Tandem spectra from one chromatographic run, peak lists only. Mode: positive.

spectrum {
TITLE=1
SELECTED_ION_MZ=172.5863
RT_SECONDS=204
103.0527 : 24; 104.0485 : 29; 105.0521 : 14; 115.0536 : 28;
117.0684 : 16; 118.0651 : 100; 124.0756 : 15; 128.0487 : 68;
129.0435 : 23; 129.0697 : 15; 130.0645 : 34; 132.0434 : 73;
143.0595 : 14; 146.0602 : 20
}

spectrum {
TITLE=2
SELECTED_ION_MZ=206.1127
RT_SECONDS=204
108.0549 : 43; 110.0593 : 23; 115.0508 : 28; 126.0904 : 25;
128.0484 : 96; 129.0563 : 28; 130.0647 : 30; 136.0465 : 22;
150.0611 : 49; 155.0599 : 100; 156.0632 : 19; 190.0753 : 23;
203.0836 : 24; 204.0824 : 68
}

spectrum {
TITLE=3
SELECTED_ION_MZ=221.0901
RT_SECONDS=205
102.0538 : 37; 105.0694 : 35; 106.0641 : 65; 115.0525 : 20;
118.0646 : 28; 121.0751 : 100; 132.0801 : 36; 137.0414 : 21;
144.0804 : 32; 178.0689 : 22; 191.0858 : 98; 192.0917 : 29;
199.1217 : 41; 217.1326 : 21
}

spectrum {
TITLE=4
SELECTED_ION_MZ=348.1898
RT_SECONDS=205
95.0589 : 11; 104.0518 : 100; 104.9994 : 36; 112.0862 : 19;
126.0542 : 8; 130.0857 : 72; 132.0470 : 10; 133.0312 : 78;
147.1126 : 56; 150.0578 : 9; 174.0946 : 46; 202.0891 : 8;
221.0953 : 33; 333.1473 : 13
}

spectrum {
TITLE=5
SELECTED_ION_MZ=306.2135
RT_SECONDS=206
100.0743 : 6; 105.0329 : 10; 129.0684 : 7; 130.0639 : 9;
132.0441 : 7; 140.0697 : 29; 141.0740 : 6; 156.0799 : 9;
174.0546 : 12; 176.1067 : 100; 177.1102 : 11; 195.0923 : 8;
229.0625 : 6; 306.2177 : 20
}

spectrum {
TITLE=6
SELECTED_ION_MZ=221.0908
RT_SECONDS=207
105.0001 : 24; 106.0648 : 20; 115.0530 : 14; 119.0487 : 17;
121.0755 : 100; 122.0788 : 22; 132.0798 : 15; 133.0310 : 19;
165.0695 : 18; 178.0696 : 19; 189.0689 : 14; 191.0860 : 88;
192.0925 : 27; 217.1326 : 16
}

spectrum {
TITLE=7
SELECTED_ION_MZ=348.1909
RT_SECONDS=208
95.0597 : 11; 102.0908 : 8; 104.0519 : 49; 104.9995 : 38;
112.0862 : 15; 126.0547 : 8; 130.0855 : 41; 132.0467 : 12;
133.0315 : 100; 147.1120 : 41; 158.0604 : 8; 174.0945 : 30;
221.0955 : 46; 333.1483 : 16
}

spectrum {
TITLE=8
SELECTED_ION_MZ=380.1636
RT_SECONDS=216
103.0196 : 7; 104.0519 : 100; 106.0469 : 11; 110.0704 : 11;
116.0701 : 12; 129.1018 : 14; 130.0860 : 89; 147.1124 : 86;
158.0635 : 26; 183.0937 : 7; 206.0664 : 39; 208.0630 : 7;
234.0606 : 9; 377.1464 : 16
}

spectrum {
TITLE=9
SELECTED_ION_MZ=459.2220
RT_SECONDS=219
98.0594 : 7; 163.0862 : 18; 181.0975 : 5; 195.0589 : 12;
213.0692 : 31; 258.1270 : 10; 294.1267 : 4; 311.1541 : 10;
312.1382 : 22; 329.1645 : 51; 330.1673 : 10; 339.1469 : 5;
441.2159 : 9; 459.2270 : 100
}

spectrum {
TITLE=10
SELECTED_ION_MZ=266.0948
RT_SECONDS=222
103.0525 : 31; 106.0638 : 48; 111.0911 : 44; 118.0639 : 65;
120.0800 : 100; 130.0641 : 69; 156.0798 : 32; 191.0860 : 54;
196.0866 : 40; 199.1236 : 56; 200.1255 : 33; 224.1175 : 56;
250.0960 : 49; 263.1394 : 81
}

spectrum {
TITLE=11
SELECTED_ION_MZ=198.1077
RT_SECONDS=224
96.0431 : 49; 105.0693 : 20; 108.0792 : 20; 110.0833 : 20;
120.0795 : 21; 121.0743 : 21; 122.0959 : 29; 136.0997 : 36;
138.0905 : 84; 139.0945 : 19; 151.1222 : 100; 154.0659 : 41;
155.0605 : 20; 196.1330 : 22
}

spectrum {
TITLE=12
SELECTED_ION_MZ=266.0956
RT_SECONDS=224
103.0529 : 22; 106.0647 : 38; 107.0480 : 16; 111.0909 : 26;
118.0638 : 31; 120.0798 : 27; 130.0639 : 27; 172.1106 : 29;
191.0848 : 26; 192.0922 : 16; 199.1218 : 69; 205.1321 : 14;
263.1386 : 100; 264.1412 : 16
}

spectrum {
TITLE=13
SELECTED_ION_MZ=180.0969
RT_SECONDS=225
96.0428 : 83; 97.9675 : 69; 101.0017 : 98; 103.0527 : 65;
105.0316 : 45; 110.0597 : 42; 115.0525 : 54; 122.0832 : 64;
134.0950 : 38; 135.0919 : 63; 137.1053 : 56; 138.0927 : 51;
139.0935 : 52; 151.0852 : 100
}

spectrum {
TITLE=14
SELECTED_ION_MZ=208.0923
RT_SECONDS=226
103.0529 : 22; 120.0799 : 30; 139.0540 : 24; 141.0707 : 10;
155.0593 : 9; 159.0430 : 12; 163.1226 : 9; 166.0651 : 37;
167.0702 : 9; 168.0780 : 12; 169.0881 : 20; 181.0763 : 10;
183.0915 : 100; 184.0943 : 14
}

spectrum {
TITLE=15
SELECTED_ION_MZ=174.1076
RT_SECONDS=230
103.0541 : 19; 104.0492 : 14; 115.0528 : 7; 117.0561 : 17;
118.0645 : 28; 128.0479 : 27; 128.0637 : 12; 128.1062 : 100;
129.1091 : 10; 130.0645 : 23; 131.0678 : 9; 132.0436 : 14;
132.1016 : 70; 158.0855 : 7
}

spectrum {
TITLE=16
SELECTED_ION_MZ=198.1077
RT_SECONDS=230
95.0603 : 20; 96.0429 : 59; 109.0749 : 23; 110.0839 : 21;
115.0533 : 48; 123.0901 : 30; 127.0533 : 19; 128.0607 : 26;
129.0689 : 19; 135.0903 : 37; 138.0902 : 100; 138.1144 : 20;
151.1217 : 75; 154.0672 : 36
}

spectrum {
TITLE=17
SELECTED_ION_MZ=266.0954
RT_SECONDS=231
104.0497 : 31; 115.0528 : 37; 116.0494 : 17; 118.0643 : 11;
120.0802 : 10; 142.0647 : 21; 144.0454 : 11; 169.0757 : 26;
170.0805 : 10; 191.0853 : 11; 197.0710 : 100; 205.1316 : 11;
220.0873 : 12; 245.0741 : 54
}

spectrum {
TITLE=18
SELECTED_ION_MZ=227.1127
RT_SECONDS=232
105.0323 : 7; 118.0645 : 8; 130.0641 : 9; 134.0955 : 7;
143.0728 : 16; 144.0799 : 6; 151.1217 : 13; 154.0647 : 7;
158.0964 : 19; 168.0801 : 10; 179.1179 : 9; 185.1070 : 100;
186.1108 : 13; 187.1220 : 7
}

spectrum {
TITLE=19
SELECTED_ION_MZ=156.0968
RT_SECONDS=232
100.0062 : 17; 102.9439 : 18; 103.0534 : 100; 105.0321 : 18;
105.0450 : 23; 107.0455 : 18; 115.0536 : 52; 116.9758 : 27;
128.0610 : 66; 130.0661 : 32; 131.0492 : 40; 140.0403 : 16;
142.0648 : 24; 143.0709 : 18
}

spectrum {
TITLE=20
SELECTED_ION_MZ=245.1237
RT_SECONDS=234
138.0906 : 9; 180.1015 : 6; 185.1070 : 100; 186.1105 : 13;
227.1175 : 18
}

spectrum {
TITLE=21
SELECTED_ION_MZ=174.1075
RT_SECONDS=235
97.0644 : 5; 115.0535 : 6; 117.0588 : 8; 118.0639 : 11;
128.0505 : 5; 128.1062 : 100; 129.1089 : 9; 130.0647 : 15;
132.0444 : 5; 132.1012 : 100; 133.1055 : 12; 158.0841 : 13;
171.0918 : 7; 172.0964 : 6
}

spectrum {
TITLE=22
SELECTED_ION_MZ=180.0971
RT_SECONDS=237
96.0432 : 56; 103.0517 : 39; 106.0639 : 60; 107.0610 : 29;
115.0524 : 58; 117.0710 : 29; 118.0639 : 46; 120.0801 : 46;
124.0747 : 36; 134.0945 : 57; 138.0909 : 100; 151.0856 : 44;
163.0878 : 37; 164.0942 : 34
}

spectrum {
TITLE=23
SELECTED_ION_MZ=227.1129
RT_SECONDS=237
144.0441 : 8; 167.0725 : 7; 168.0797 : 7; 185.1074 : 100;
186.1103 : 14; 225.1016 : 5
}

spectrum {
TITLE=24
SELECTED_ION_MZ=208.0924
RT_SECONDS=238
98.0587 : 14; 115.0530 : 20; 117.0553 : 13; 127.0551 : 12;
128.0600 : 14; 130.0641 : 14; 132.0790 : 16; 141.0697 : 53;
154.0735 : 15; 167.0729 : 33; 168.0811 : 100; 169.0879 : 74;
194.0958 : 39; 203.0847 : 17
}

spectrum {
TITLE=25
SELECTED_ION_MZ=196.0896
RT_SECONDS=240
98.0586 : 15; 103.0533 : 41; 104.0489 : 22; 115.0535 : 32;
117.0568 : 21; 118.0638 : 47; 130.0647 : 22; 141.1024 : 17;
144.0573 : 19; 148.1108 : 18; 157.0762 : 100; 158.0834 : 100;
170.0589 : 43; 171.0673 : 35
}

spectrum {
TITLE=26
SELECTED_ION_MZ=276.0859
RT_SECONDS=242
110.0590 : 26; 111.0432 : 20; 122.0592 : 69; 133.0313 : 23;
136.0753 : 33; 138.0904 : 18; 164.0707 : 83; 170.0634 : 100;
182.0814 : 31; 192.0933 : 23; 210.0760 : 38; 212.0740 : 89;
220.0884 : 27; 230.0844 : 28
}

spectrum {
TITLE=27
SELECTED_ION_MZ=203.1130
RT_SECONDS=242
115.0528 : 24; 117.0568 : 28; 118.0642 : 32; 130.0645 : 21;
143.0722 : 60; 157.0757 : 21; 158.0956 : 100; 167.0721 : 15;
168.0803 : 20; 170.0836 : 20; 185.1073 : 18; 186.0912 : 29;
199.1228 : 55; 200.1256 : 25
}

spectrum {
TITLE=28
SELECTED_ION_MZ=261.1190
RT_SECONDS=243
103.0535 : 29; 106.0639 : 29; 118.0644 : 100; 120.0802 : 22;
122.0592 : 15; 128.0693 : 50; 132.0432 : 15; 143.0595 : 35;
144.0442 : 23; 145.0758 : 69; 156.0801 : 22; 158.0832 : 16;
171.0914 : 31; 219.0947 : 24
}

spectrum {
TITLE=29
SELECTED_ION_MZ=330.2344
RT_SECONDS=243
95.0601 : 16; 104.0516 : 100; 112.0863 : 23; 118.0648 : 18;
130.0855 : 87; 132.0648 : 91; 147.1116 : 60; 156.0802 : 35;
156.1380 : 68; 165.1016 : 21; 174.0935 : 30; 211.1223 : 24;
239.1540 : 33; 283.1441 : 36
}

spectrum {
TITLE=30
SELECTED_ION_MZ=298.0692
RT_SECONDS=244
95.0591 : 77; 104.0522 : 28; 112.0863 : 100; 120.0801 : 30;
130.0639 : 37; 182.0965 : 38; 183.0925 : 36; 192.0929 : 26;
206.0788 : 70; 209.1072 : 59; 211.1222 : 39; 220.0887 : 34;
239.1177 : 32; 253.1345 : 40
}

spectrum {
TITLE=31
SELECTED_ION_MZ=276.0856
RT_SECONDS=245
100.0382 : 16; 110.0595 : 20; 122.0593 : 52; 133.0313 : 16;
136.0752 : 24; 138.0903 : 17; 164.0706 : 78; 170.0633 : 100;
182.0810 : 32; 192.0937 : 19; 210.0761 : 31; 212.0740 : 82;
220.0887 : 20; 230.0847 : 22
}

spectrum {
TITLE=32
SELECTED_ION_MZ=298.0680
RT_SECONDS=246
95.0593 : 69; 104.0523 : 37; 109.0756 : 26; 112.0857 : 100;
149.1073 : 24; 150.1142 : 33; 182.0959 : 24; 206.0793 : 33;
207.0913 : 31; 209.1065 : 56; 211.1228 : 52; 220.0874 : 30;
239.1190 : 29; 253.1358 : 39
}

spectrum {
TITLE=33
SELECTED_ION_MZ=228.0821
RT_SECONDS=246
103.0535 : 51; 105.0322 : 89; 115.0536 : 63; 121.0751 : 62;
122.0600 : 63; 129.0676 : 56; 130.0643 : 82; 154.0651 : 79;
156.0806 : 49; 158.0952 : 53; 170.0634 : 73; 181.0760 : 100;
186.1272 : 48; 212.0717 : 51
}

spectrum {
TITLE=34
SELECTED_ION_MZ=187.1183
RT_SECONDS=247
95.0591 : 4; 109.0749 : 100; 110.0796 : 5
}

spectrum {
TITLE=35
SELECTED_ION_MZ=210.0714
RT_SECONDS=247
98.0589 : 69; 114.0908 : 28; 115.0531 : 100; 128.0602 : 29;
136.0751 : 31; 136.0975 : 41; 138.1265 : 40; 141.0691 : 45;
143.0849 : 27; 154.0719 : 62; 167.0739 : 56; 168.0808 : 79;
185.1066 : 36; 197.1063 : 84
}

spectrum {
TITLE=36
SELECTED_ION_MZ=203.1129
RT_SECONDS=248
115.0537 : 47; 117.0555 : 52; 118.0646 : 42; 127.0539 : 34;
130.0642 : 76; 136.0600 : 34; 143.0731 : 64; 154.0634 : 39;
155.0603 : 40; 158.0967 : 100; 168.0812 : 40; 171.0907 : 38;
185.1078 : 54; 186.0914 : 51
}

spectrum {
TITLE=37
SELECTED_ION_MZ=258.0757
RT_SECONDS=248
98.0590 : 21; 103.0529 : 17; 105.0328 : 19; 118.0644 : 34;
123.0913 : 46; 136.0750 : 18; 143.0602 : 60; 171.0918 : 29;
199.1235 : 62; 215.0628 : 27; 215.1172 : 20; 226.0858 : 100;
227.0930 : 54; 256.1319 : 76
}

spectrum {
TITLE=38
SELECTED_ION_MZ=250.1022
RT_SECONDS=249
103.0536 : 58; 106.0644 : 19; 111.0665 : 20; 116.0491 : 26;
117.0567 : 22; 118.0641 : 71; 128.1060 : 29; 130.0648 : 25;
140.1065 : 100; 145.0760 : 29; 174.0914 : 41; 186.0915 : 17;
186.1097 : 21; 204.1377 : 24
}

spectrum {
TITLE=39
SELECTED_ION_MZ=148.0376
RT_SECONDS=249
96.0434 : 9; 101.0036 : 11; 102.0436 : 12; 103.0533 : 100;
103.9543 : 13; 105.0442 : 17; 115.0548 : 13; 116.0592 : 15;
117.0238 : 9; 117.0610 : 13; 118.0630 : 15; 121.0742 : 13;
128.0502 : 10; 146.0747 : 11
}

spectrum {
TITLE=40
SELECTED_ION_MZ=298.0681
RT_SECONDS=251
104.0515 : 61; 109.0757 : 49; 120.0791 : 29; 132.0651 : 76;
132.0779 : 38; 180.0810 : 29; 182.0954 : 52; 183.0913 : 34;
206.0785 : 51; 209.1073 : 100; 211.1234 : 44; 220.0879 : 44;
235.0863 : 44; 253.1343 : 71
}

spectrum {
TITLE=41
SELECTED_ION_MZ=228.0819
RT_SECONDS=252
96.0430 : 23; 103.0531 : 26; 109.0752 : 35; 115.0528 : 21;
122.0587 : 51; 122.0830 : 29; 128.0682 : 35; 135.0913 : 100;
136.0745 : 21; 141.0686 : 28; 156.0811 : 39; 170.0629 : 50;
183.0941 : 60; 212.0742 : 24
}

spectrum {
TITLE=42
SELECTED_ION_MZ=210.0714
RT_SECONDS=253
98.0592 : 64; 114.0905 : 32; 115.0537 : 100; 128.0608 : 86;
139.0857 : 35; 140.0486 : 33; 141.0681 : 33; 142.0641 : 53;
143.0845 : 73; 154.0723 : 45; 164.0716 : 34; 167.0729 : 54;
168.0805 : 86; 170.0957 : 65
}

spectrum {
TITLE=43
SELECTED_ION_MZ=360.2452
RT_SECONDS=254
104.0516 : 100; 105.0560 : 4; 106.0491 : 4; 129.1014 : 12;
130.0858 : 52; 132.0654 : 9; 140.1058 : 5; 147.1127 : 46;
178.0863 : 6; 188.1097 : 27; 216.1041 : 10; 220.0883 : 9
}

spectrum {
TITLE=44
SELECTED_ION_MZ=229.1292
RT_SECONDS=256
109.0752 : 14; 115.0532 : 13; 117.0693 : 13; 122.0839 : 14;
135.0907 : 38; 144.0807 : 19; 156.0797 : 13; 172.0993 : 28;
183.0932 : 15; 185.0706 : 40; 186.0893 : 22; 200.1069 : 14;
211.1231 : 20; 214.1099 : 100
}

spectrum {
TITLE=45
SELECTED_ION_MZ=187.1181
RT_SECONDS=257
102.0452 : 4; 117.0565 : 13; 118.0641 : 84; 119.0677 : 8;
145.0753 : 34; 171.0915 : 100; 172.0980 : 36; 173.1020 : 4
}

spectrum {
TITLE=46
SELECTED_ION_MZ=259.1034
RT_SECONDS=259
103.0530 : 42; 105.0326 : 93; 115.0530 : 45; 129.0689 : 32;
130.0633 : 37; 167.0645 : 35; 187.1225 : 67; 191.0844 : 48;
199.1233 : 100; 209.0905 : 42; 213.1389 : 58; 215.1167 : 40;
220.0886 : 43; 241.1332 : 36
}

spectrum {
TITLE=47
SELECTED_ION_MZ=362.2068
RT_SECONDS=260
104.0519 : 100; 119.0156 : 7; 129.1011 : 9; 130.0855 : 52;
132.0655 : 20; 140.0699 : 13; 147.0470 : 53; 147.1121 : 45;
188.1103 : 34; 211.0902 : 8; 216.1046 : 8; 235.1113 : 36;
347.1637 : 11; 362.2105 : 7
}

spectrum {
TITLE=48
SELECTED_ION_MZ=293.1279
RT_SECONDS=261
103.0534 : 20; 105.0326 : 41; 118.0641 : 15; 120.0799 : 18;
129.0685 : 24; 130.0661 : 17; 146.0958 : 47; 156.0802 : 22;
204.0840 : 86; 220.0886 : 21; 247.0975 : 17; 247.1266 : 37;
275.0926 : 22; 293.1318 : 100
}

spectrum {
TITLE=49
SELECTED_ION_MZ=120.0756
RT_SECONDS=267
96.0505 : 8; 102.0448 : 44; 103.0528 : 100; 104.0559 : 26;
104.1092 : 6; 105.0439 : 46; 105.0578 : 6; 106.0497 : 11;
117.0542 : 17; 117.0808 : 6; 118.0654 : 17
}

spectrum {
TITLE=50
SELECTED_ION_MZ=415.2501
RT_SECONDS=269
120.0799 : 100; 121.0833 : 8; 162.0913 : 33; 166.0862 : 50;
167.0895 : 5; 190.0860 : 4; 208.0966 : 17
}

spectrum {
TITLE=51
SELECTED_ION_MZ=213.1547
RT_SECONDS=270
101.1063 : 8; 103.0532 : 25; 104.0565 : 32; 105.0603 : 6;
115.0533 : 5; 120.0801 : 68; 121.0832 : 100; 122.0870 : 12;
128.0491 : 28; 135.0908 : 5; 140.1062 : 6; 165.1395 : 4;
185.0715 : 11
}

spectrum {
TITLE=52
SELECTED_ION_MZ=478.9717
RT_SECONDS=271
214.0911 : 16; 222.1100 : 36; 224.1153 : 16; 233.1285 : 20;
235.0752 : 71; 244.1195 : 38; 253.0852 : 35; 266.1003 : 100;
267.1046 : 30; 268.0631 : 26; 268.1038 : 41; 270.1121 : 50;
271.1139 : 16; 477.2307 : 73
}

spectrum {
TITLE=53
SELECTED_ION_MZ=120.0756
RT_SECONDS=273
95.0478 : 10; 102.0455 : 12; 103.0531 : 100; 104.0556 : 9;
105.0444 : 13; 118.0638 : 9
}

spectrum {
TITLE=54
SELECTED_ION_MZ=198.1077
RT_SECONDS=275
96.0438 : 37; 115.0527 : 12; 120.0781 : 9; 121.0765 : 9;
130.0624 : 8; 133.0754 : 10; 135.0893 : 15; 138.0912 : 100;
139.0947 : 9; 149.1076 : 12; 151.0851 : 24; 154.0680 : 10;
180.1022 : 15; 195.1488 : 12
}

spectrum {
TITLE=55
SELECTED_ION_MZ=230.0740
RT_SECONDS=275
95.0599 : 14; 96.0669 : 15; 103.0531 : 94; 115.0533 : 23;
120.0804 : 18; 123.0909 : 100; 124.0981 : 27; 129.0685 : 17;
138.0911 : 27; 156.0808 : 20; 170.0628 : 24; 188.0701 : 23;
201.1377 : 30; 216.1018 : 15
}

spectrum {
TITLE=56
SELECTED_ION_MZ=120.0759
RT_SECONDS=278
96.0384 : 7; 99.9462 : 15; 102.0485 : 7; 103.0536 : 100;
104.0572 : 16; 105.0460 : 31; 105.1131 : 5; 106.0467 : 7;
117.0561 : 11; 118.0627 : 6
}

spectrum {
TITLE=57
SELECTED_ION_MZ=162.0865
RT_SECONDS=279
103.0531 : 89; 105.0438 : 10; 115.0541 : 5; 117.0569 : 13;
118.0632 : 5; 120.0801 : 100; 121.0828 : 4; 130.0648 : 4;
132.0453 : 4; 132.0795 : 4
}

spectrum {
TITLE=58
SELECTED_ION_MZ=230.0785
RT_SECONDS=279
104.0517 : 33; 105.0329 : 14; 115.0535 : 17; 119.0629 : 15;
122.0594 : 15; 123.0911 : 21; 124.0981 : 13; 128.0619 : 13;
129.0689 : 10; 156.0806 : 14; 164.0715 : 10; 168.0802 : 11;
170.0624 : 27; 185.1071 : 100
}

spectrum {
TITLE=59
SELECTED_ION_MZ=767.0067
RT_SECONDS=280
159.0779 : 9; 187.0701 : 6; 187.1439 : 8; 217.1186 : 4;
219.0959 : 8; 270.1090 : 8; 276.0901 : 11; 288.1197 : 13;
383.1917 : 6; 401.2019 : 7; 516.2816 : 4; 521.1273 : 4;
557.0909 : 5; 767.0123 : 100
}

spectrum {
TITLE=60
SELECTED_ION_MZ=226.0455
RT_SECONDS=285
105.0330 : 22; 115.0532 : 63; 118.0645 : 78; 127.0528 : 25;
129.0688 : 28; 143.0721 : 22; 152.0497 : 32; 154.0644 : 47;
155.0600 : 59; 156.0809 : 29; 169.0782 : 31; 197.1069 : 100;
198.1134 : 30; 200.1066 : 63
}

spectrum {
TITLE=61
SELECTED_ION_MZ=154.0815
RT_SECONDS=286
98.0131 : 15; 99.0211 : 15; 102.0468 : 19; 108.0794 : 100;
115.0530 : 20; 117.0582 : 34; 123.0911 : 25; 124.0741 : 12;
126.0465 : 25; 127.0542 : 78; 128.0594 : 22; 130.0657 : 23;
143.0732 : 15; 145.0634 : 13
}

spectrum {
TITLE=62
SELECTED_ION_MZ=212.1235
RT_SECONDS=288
96.0436 : 62; 103.0528 : 11; 115.0537 : 17; 120.0800 : 24;
142.0641 : 9; 152.1064 : 100; 153.1087 : 9; 154.0649 : 12;
155.0709 : 9; 165.1022 : 18; 167.0723 : 7; 168.0816 : 9;
183.0922 : 16; 194.1185 : 14
}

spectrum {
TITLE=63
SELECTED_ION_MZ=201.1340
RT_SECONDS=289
117.0566 : 6; 118.0645 : 43; 119.0678 : 5; 145.0755 : 17;
154.0642 : 4; 171.0918 : 100; 172.0986 : 40; 173.1022 : 5
}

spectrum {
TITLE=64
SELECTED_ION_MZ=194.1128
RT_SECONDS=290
96.0435 : 65; 108.0807 : 19; 115.0532 : 100; 121.0754 : 26;
125.0384 : 17; 132.0819 : 17; 134.0845 : 17; 135.0907 : 52;
136.0981 : 40; 149.1060 : 87; 150.1136 : 23; 152.0487 : 39;
152.1058 : 50; 155.0613 : 19
}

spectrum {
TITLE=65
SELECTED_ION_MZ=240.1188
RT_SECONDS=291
105.0325 : 13; 115.0533 : 41; 127.0534 : 15; 128.0492 : 7;
142.0646 : 15; 152.0490 : 31; 154.0648 : 42; 155.0603 : 23;
170.0600 : 21; 180.0455 : 22; 198.0550 : 100; 199.0584 : 6;
214.1111 : 5; 216.0658 : 7
}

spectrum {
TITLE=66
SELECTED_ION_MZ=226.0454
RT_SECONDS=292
105.0325 : 30; 115.0534 : 100; 118.0642 : 48; 121.0756 : 34;
127.0540 : 34; 140.1060 : 98; 142.0638 : 35; 152.0485 : 58;
154.0640 : 52; 155.0605 : 59; 168.0786 : 31; 170.0605 : 45;
180.1010 : 33; 197.1076 : 62
}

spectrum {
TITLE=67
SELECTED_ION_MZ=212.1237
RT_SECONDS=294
96.0435 : 100; 98.0594 : 58; 103.0528 : 81; 104.0496 : 43;
115.0535 : 87; 120.0801 : 91; 128.0614 : 42; 132.0434 : 64;
150.0540 : 41; 152.1069 : 77; 157.0766 : 43; 167.0736 : 39;
168.0809 : 53; 170.0966 : 41
}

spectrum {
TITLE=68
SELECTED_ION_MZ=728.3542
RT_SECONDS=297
132.0650 : 99; 213.1232 : 65; 226.1169 : 81; 310.1295 : 48;
314.1353 : 67; 329.1523 : 38; 331.1603 : 100; 344.1951 : 74;
369.1432 : 95; 396.1953 : 51; 611.8187 : 36; 644.2858 : 67;
726.3198 : 48; 728.3557 : 69
}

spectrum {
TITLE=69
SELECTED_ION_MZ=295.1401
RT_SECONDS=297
118.0632 : 27; 120.0797 : 22; 129.0696 : 33; 144.0807 : 22;
146.0960 : 37; 156.0799 : 29; 170.0960 : 33; 182.0451 : 19;
182.0837 : 25; 197.1054 : 34; 204.0830 : 45; 225.1023 : 100;
226.1053 : 63; 293.1325 : 53
}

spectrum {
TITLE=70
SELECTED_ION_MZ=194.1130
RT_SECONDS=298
98.0599 : 32; 104.0480 : 50; 105.0326 : 44; 106.9972 : 49;
115.0539 : 100; 118.0639 : 26; 128.0490 : 27; 128.0597 : 32;
135.0430 : 24; 146.0576 : 23; 152.0496 : 49; 154.0715 : 49;
178.0774 : 30; 191.0848 : 44
}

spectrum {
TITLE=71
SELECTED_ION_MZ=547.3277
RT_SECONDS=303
116.0708 : 52; 120.0809 : 50; 128.0709 : 37; 130.0857 : 63;
132.0663 : 70; 133.0854 : 100; 134.0261 : 41; 207.1133 : 46;
243.1145 : 37; 258.1338 : 81; 267.0457 : 38; 269.1301 : 46;
274.0533 : 37; 283.1447 : 37
}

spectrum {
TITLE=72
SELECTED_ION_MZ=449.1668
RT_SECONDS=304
130.0857 : 100; 131.0886 : 7; 203.0853 : 11; 228.0800 : 5;
230.0964 : 17; 232.1120 : 20; 248.1065 : 5; 258.0917 : 10;
274.0860 : 12; 276.1025 : 7; 302.0816 : 7; 316.1702 : 6;
320.0915 : 7; 361.1916 : 9
}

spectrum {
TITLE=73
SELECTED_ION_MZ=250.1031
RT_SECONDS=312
96.0435 : 62; 103.0530 : 30; 116.0487 : 42; 118.0641 : 39;
120.0801 : 31; 130.0650 : 18; 143.0711 : 18; 158.0964 : 26;
160.0755 : 26; 174.0914 : 100; 186.0913 : 20; 199.1230 : 62;
204.1014 : 38; 233.1068 : 41
}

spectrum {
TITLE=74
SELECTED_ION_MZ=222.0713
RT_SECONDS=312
103.0535 : 8; 115.0536 : 7; 120.0440 : 4; 120.0796 : 14;
121.0280 : 100; 122.0307 : 8; 176.0712 : 11; 189.0700 : 4;
191.0855 : 21; 192.0911 : 7
}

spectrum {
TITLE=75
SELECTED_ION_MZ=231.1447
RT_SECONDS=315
97.0385 : 80; 103.0525 : 28; 104.0518 : 38; 118.0645 : 75;
120.0795 : 28; 133.0316 : 22; 134.0600 : 28; 153.1013 : 23;
174.0908 : 28; 175.0863 : 100; 187.0870 : 34; 201.1021 : 83;
202.1093 : 31; 203.1539 : 23
}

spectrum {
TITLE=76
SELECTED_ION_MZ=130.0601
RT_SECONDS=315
102.0437 : 15; 103.0524 : 100; 104.0555 : 27; 105.0434 : 30;
105.0605 : 8; 115.0576 : 7; 116.9851 : 7; 128.0492 : 24
}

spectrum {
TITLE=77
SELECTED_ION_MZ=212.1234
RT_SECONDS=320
96.0431 : 66; 98.0586 : 4; 105.0321 : 8; 110.0595 : 7;
110.0941 : 4; 152.1062 : 100; 153.1096 : 10; 194.1177 : 16
}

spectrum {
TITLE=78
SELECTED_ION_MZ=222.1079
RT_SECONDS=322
103.0531 : 59; 105.0434 : 5; 118.0634 : 7; 120.0801 : 100;
121.0837 : 14; 130.0643 : 5; 132.0450 : 4; 165.0696 : 18;
166.0779 : 13; 173.0712 : 18; 179.0847 : 4; 181.1012 : 11;
191.0846 : 17; 192.0906 : 5
}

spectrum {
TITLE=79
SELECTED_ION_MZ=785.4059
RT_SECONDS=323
132.0648 : 3; 133.0848 : 4; 154.0458 : 2; 290.0814 : 5;
403.1300 : 39; 404.1331 : 7; 405.1305 : 3; 785.4103 : 100
}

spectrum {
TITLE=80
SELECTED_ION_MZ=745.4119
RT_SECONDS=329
129.1015 : 9; 132.0670 : 19; 133.0850 : 16; 219.0465 : 9;
246.1137 : 9; 250.0896 : 11; 292.1173 : 20; 347.1414 : 31;
365.1508 : 9; 371.1530 : 9; 452.1305 : 10; 741.3879 : 12;
742.3818 : 9; 745.4149 : 100
}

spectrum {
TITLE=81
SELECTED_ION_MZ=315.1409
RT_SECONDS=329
95.0590 : 10; 104.0518 : 23; 105.0320 : 11; 120.0790 : 13;
138.0645 : 10; 138.1019 : 13; 156.0431 : 11; 186.0921 : 8;
222.0658 : 47; 255.1500 : 10; 270.1086 : 47; 271.1177 : 9;
300.1128 : 100; 301.1161 : 13
}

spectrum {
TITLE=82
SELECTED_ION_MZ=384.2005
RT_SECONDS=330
102.0662 : 32; 111.0719 : 4; 120.0799 : 55; 121.0827 : 6;
124.0799 : 19; 132.0649 : 100; 133.0854 : 58; 146.0930 : 8;
155.0980 : 13; 177.1121 : 18; 222.0948 : 25; 223.0979 : 5;
250.0907 : 4
}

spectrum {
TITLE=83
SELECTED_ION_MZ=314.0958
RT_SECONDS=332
103.0530 : 6; 108.0794 : 4; 156.0440 : 7; 222.0658 : 51;
223.0710 : 6; 255.1508 : 5; 270.1113 : 26; 271.1141 : 4;
300.1138 : 100; 301.1187 : 12
}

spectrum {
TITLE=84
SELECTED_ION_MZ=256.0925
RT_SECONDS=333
106.0640 : 31; 110.0590 : 22; 111.0435 : 18; 122.0956 : 9;
124.0752 : 14; 128.0701 : 10; 129.0536 : 16; 148.1115 : 24;
152.0701 : 22; 152.1063 : 100; 166.1225 : 28; 194.1177 : 78;
195.1216 : 8; 212.1286 : 11
}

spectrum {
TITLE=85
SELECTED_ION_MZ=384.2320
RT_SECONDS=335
104.0517 : 34; 105.0325 : 12; 120.0797 : 8; 129.1017 : 15;
130.0860 : 20; 132.0649 : 100; 133.0683 : 9; 147.1125 : 51;
174.0921 : 7; 214.1802 : 41; 222.0949 : 22; 235.0756 : 20;
242.1738 : 10; 371.1057 : 21
}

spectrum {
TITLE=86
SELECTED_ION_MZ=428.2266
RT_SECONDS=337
133.0857 : 5; 144.0767 : 5; 166.0899 : 6; 177.1107 : 3;
188.1038 : 3; 221.1375 : 2; 224.1259 : 15; 225.1284 : 2;
232.1308 : 2; 417.2399 : 2; 425.2217 : 5; 425.7242 : 2;
426.2149 : 2; 428.2309 : 100
}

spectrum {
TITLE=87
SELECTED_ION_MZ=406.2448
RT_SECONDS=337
102.0663 : 41; 111.0725 : 8; 124.0798 : 31; 133.0854 : 100;
142.1220 : 8; 146.0923 : 13; 155.0983 : 27; 170.1164 : 8;
177.1125 : 31; 199.1253 : 7; 202.1436 : 12; 345.1599 : 15;
363.1703 : 27; 391.1647 : 8
}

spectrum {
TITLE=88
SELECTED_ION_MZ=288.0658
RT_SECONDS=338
105.0326 : 28; 116.0486 : 100; 118.0639 : 29; 124.0385 : 21;
129.0690 : 16; 130.0647 : 31; 144.0439 : 16; 165.1025 : 54;
173.1068 : 19; 186.0548 : 42; 186.0918 : 31; 200.1077 : 21;
228.1008 : 31; 242.0817 : 45
}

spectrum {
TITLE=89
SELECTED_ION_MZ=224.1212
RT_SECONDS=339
103.0530 : 73; 112.1124 : 10; 116.1047 : 11; 120.0798 : 100;
121.0826 : 11; 128.0592 : 11; 130.0632 : 10; 165.0694 : 10;
166.0780 : 18; 167.0730 : 10; 169.1325 : 11; 190.0745 : 10;
191.0857 : 17; 221.2033 : 10
}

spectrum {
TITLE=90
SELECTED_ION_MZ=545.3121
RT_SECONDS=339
111.0424 : 15; 131.0695 : 9; 133.0852 : 100; 155.0678 : 11;
165.1024 : 12; 177.1117 : 32; 195.1227 : 11; 239.1498 : 12;
243.1222 : 9; 268.0994 : 11; 283.1443 : 79; 283.1722 : 16;
287.1480 : 12; 327.2034 : 10
}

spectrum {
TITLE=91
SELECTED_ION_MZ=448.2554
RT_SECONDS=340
122.0644 : 10; 133.0854 : 100; 134.0891 : 8; 144.0763 : 68;
166.0898 : 50; 177.1118 : 39; 188.1033 : 40; 210.1164 : 22;
221.1393 : 12; 232.1290 : 14; 254.1433 : 12; 323.1552 : 7;
439.2523 : 20; 439.7551 : 9
}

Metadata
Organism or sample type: Photorhabdus or Xenorhabdus
Acquired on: impact
Study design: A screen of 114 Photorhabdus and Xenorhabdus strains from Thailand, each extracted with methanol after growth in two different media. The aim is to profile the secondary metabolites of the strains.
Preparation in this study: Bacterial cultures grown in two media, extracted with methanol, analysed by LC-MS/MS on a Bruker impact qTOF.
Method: Bruker impact qTOF LC-MS/MS
Extract: methanol
Material: bacterial culture extract
Data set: PhotoXeno Thai screen
MassIVE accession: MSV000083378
